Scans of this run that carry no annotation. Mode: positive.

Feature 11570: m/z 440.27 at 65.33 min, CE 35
423.019|35
422.139|100
410.418|11
404.822|15
399.194|7
386.655|6
384.188|15
366.097|16
358.958|26
351.218|6
337.035|8
307.289|9
279.993|6
219.064|12
215.050|6
195.140|7
168.961|6
159.191|6

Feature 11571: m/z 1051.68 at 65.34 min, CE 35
965.315|45
927.080|100
905.768|53
822.171|51

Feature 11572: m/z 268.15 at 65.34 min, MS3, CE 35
252.197|8
213.000|4
212.097|100

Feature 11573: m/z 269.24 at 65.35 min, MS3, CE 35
253.024|9
213.163|100
212.136|45

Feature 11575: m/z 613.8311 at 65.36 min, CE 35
595.347|48
572.463|87
538.284|16
486.746|100
485.360|40
478.457|40
443.131|29
425.070|16
418.248|22
377.180|21
355.156|42
353.172|33

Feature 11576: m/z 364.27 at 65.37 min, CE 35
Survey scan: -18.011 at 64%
347.169|82
346.109|78
328.398|22
322.110|6
305.165|100
301.011|12
300.190|5
278.218|6
269.239|5
264.099|8
234.072|6
223.068|15
203.009|27
200.978|9
180.974|14
178.892|10
169.087|6
155.021|8

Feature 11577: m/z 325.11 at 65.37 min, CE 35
307.146|26
288.992|12
271.003|4
269.178|99
268.184|100
213.220|4
211.977|4

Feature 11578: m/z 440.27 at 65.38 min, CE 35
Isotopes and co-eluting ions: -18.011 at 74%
423.677|40
421.651|68
404.762|59
404.150|60
363.243|100
353.686|65
261.146|60
248.848|81
215.251|98
179.075|51

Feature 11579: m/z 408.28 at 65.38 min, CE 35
391.322|100
389.932|63
372.702|27
367.251|15
363.317|10
361.799|5
359.304|42
354.987|20
350.425|40
345.149|4
341.097|37
306.250|13
278.102|14
245.176|8
227.025|8
220.775|7
207.072|20
169.161|12

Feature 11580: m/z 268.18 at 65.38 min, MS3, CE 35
252.183|7
212.970|5
212.106|100

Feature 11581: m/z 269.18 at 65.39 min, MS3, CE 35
253.093|11
213.084|100
212.149|32

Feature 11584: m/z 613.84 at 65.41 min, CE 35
595.427|100
575.354|10
571.144|28
555.302|77
553.491|25
497.531|17
384.207|14

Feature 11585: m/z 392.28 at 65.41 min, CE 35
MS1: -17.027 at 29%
374.866|57
374.070|63
356.975|16
355.993|20
342.997|40
341.126|13
321.340|13
279.887|100
278.758|58
261.746|23
196.974|14
191.237|18
166.975|46
161.128|13
150.055|36
149.002|55
142.883|16
135.090|24

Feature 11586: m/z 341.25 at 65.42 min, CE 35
323.379|100
303.053|3
227.079|3

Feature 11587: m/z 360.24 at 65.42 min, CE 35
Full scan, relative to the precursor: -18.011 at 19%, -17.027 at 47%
344.030|10
343.116|76
342.266|100
341.408|46
325.136|73
311.122|59
310.289|16
307.316|27
271.260|43
254.868|16
251.029|17
235.002|11
223.127|23
215.193|15
211.116|19
183.108|12
140.897|11
121.031|11

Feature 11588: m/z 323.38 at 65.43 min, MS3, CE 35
305.252|100
169.221|43
141.109|20
137.090|16
135.169|11

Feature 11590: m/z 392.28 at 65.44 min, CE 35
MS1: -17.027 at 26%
373.917|23
361.170|13
356.249|11
343.355|31
341.146|12
340.197|11
332.237|10
325.302|11
320.202|7
297.199|7
261.839|40
213.054|11
202.003|9
185.068|16
149.948|31
149.061|100
136.993|9
126.952|7

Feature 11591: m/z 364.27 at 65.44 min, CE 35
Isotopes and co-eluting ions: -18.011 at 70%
355.356|10
347.096|100
346.357|39
328.858|17
328.149|23
327.040|6
323.343|6
321.025|6
315.022|21
305.241|51
221.228|7
219.178|7
211.181|20
203.059|17
197.195|7
156.838|9
137.024|12
109.130|5

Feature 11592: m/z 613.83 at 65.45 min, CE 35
595.346|49
586.153|100
553.235|50
518.222|54
468.769|27

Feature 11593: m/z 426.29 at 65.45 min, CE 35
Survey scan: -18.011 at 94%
409.311|43
408.344|100
390.475|15
383.130|5
372.357|10
367.074|7
333.400|38
328.831|20
307.315|25
283.205|28
156.898|6

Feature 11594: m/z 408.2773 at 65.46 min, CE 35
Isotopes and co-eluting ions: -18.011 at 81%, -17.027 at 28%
391.320|32
373.177|100
367.182|14
354.927|12
348.111|9
341.310|11
337.734|8
323.091|21
317.950|17
303.007|9
301.112|11
284.992|20
283.213|20
265.157|24
244.839|16
226.178|13
187.080|32
145.009|12

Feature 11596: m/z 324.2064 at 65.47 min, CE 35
268.228|100

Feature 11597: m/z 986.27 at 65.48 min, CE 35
972.941|12
971.943|23
900.756|100
899.538|16
882.205|32
868.819|83
825.755|87
819.970|38
524.163|70

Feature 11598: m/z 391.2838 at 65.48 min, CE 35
343.191|63
330.166|13
279.790|14
227.202|10
203.166|28
170.067|6
149.916|17
149.011|100

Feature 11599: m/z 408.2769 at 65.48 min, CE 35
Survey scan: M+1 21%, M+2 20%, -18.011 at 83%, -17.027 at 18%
391.258|42
390.254|100
385.157|25
374.293|6
369.079|6
367.240|41
359.238|17
341.094|17
337.286|27
323.297|62
314.208|13
309.156|29
239.083|14
232.121|19
144.834|20

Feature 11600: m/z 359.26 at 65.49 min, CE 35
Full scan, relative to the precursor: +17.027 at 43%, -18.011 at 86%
341.291|100
323.323|12
310.225|6
265.327|9
251.227|5

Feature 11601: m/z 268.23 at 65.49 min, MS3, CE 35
252.187|6
212.068|100

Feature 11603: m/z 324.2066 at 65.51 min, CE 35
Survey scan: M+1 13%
268.172|100

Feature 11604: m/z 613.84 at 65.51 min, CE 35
596.306|88
578.478|34
577.304|37
571.893|57
539.435|59
533.589|39
525.367|100
429.659|31
374.360|56
353.404|34
349.012|25
345.390|25
313.242|77

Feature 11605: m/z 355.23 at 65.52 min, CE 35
337.234|100
323.220|5
314.078|57
309.352|12
295.099|13
243.175|11
211.178|21
204.875|16
175.150|16

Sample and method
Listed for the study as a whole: food metagenome, blank sample
Mass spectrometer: LTQ-FT (Thermo Fisher Scientific)
Run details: organism: food metagenome; food: Liquid milk
Title: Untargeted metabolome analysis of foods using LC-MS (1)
